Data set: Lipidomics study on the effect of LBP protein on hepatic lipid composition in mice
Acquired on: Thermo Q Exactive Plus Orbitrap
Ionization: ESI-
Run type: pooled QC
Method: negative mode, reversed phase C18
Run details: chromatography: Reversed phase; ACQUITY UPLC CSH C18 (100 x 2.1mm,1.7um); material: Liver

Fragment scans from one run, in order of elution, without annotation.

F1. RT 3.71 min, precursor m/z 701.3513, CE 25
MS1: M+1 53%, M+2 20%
**very strong (>50%)** 115.9197 / 158.9745
**medium (5-20%)** 100.9326
**weak (<5%)** 99.9244 / 116.9273 / 227.8382 / 301.2247

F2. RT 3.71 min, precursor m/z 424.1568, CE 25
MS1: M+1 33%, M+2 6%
**very strong (>50%)** 99.9246 / 115.9197 / 379.1576
**strong (20-50%)** 116.9274 / 118.8987 / 144.9223
**medium (5-20%)** 100.9321 / 230.2371 / 388.1703
**weak (<5%)** 237.8246 / 259.0606 / 363.4504

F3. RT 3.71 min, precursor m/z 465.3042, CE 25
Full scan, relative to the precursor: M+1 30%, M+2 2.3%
**very strong (>50%)** 465.3038
**medium (5-20%)** 96.9590

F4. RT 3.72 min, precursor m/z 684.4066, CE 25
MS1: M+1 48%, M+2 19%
**very strong (>50%)** 379.1582 / 405.1738
**strong (20-50%)** 116.9274
**medium (5-20%)** 99.9249 / 115.9197 / 301.2091 / 301.2448 / 419.1528 / 480.3109
**weak (<5%)** 164.9478 / 182.0878 / 188.2178 / 283.2642 / 393.1345 / 401.1427 / 458.4380 / 502.7800

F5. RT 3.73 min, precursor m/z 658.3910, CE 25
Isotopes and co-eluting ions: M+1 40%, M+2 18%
**very strong (>50%)** 379.1577
**medium (5-20%)** 99.9247 / 115.9195 / 116.9275 / 301.2197
**weak (<5%)** 112.0483 / 119.9571 / 250.2886 / 342.2296 / 639.2743

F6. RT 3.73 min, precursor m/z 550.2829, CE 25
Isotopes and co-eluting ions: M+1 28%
**very strong (>50%)** 465.3042 / 550.2823
**medium (5-20%)** 301.2147 / 466.3101
**weak (<5%)** 96.9586 / 392.2237 / 465.3801 / 520.1903

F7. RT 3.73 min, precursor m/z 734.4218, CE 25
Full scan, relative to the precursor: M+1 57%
**very strong (>50%)** 405.1740 / 429.1745
**strong (20-50%)** 99.9247 / 115.9196 / 379.1563
**medium (5-20%)** 110.9288 / 116.9276 / 199.0539 / 301.2238 / 353.8876 / 587.0505 / 648.2706

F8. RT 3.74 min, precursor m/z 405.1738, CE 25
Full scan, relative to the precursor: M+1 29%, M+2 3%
**very strong (>50%)** 405.1737
**strong (20-50%)** 99.9247 / 116.9275
**medium (5-20%)** 115.9196 / 401.1422
**weak (<5%)** 100.9251 / 100.9324 / 268.0405 / 276.0456 / 285.0436 / 294.0563 / 295.0645 / 301.2296 / 308.0703 / 343.1720 / 361.1845 / 369.1537 / 387.1631 / 399.1204

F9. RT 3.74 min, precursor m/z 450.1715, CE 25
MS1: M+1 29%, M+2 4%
**very strong (>50%)** 99.9247 / 115.9197 / 405.1732
**strong (20-50%)** 144.9223
**medium (5-20%)** 76.9180 / 99.1096 / 100.9322 / 110.9224 / 116.9282 / 117.1135 / 132.0963 / 229.2837 / 301.2229

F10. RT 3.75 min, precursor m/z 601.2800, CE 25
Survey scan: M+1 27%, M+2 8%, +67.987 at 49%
**very strong (>50%)** 465.3043
**strong (20-50%)** 533.2930
**medium (5-20%)** 507.2927
**weak (<5%)** 227.1988 / 227.2209 / 301.2247 / 465.2282 / 465.2487 / 465.3808

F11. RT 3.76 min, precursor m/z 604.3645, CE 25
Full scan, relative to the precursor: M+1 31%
**very strong (>50%)** 81.4289 / 85.0166 / 98.2206 / 109.3223 / 231.4235 / 257.3654 / 336.3315 / 468.3048

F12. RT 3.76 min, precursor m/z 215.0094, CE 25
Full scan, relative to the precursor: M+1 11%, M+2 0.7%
**very strong (>50%)** 215.0092
**weak (<5%)** 214.9595 / 215.0478 / 215.0569 / 215.1272
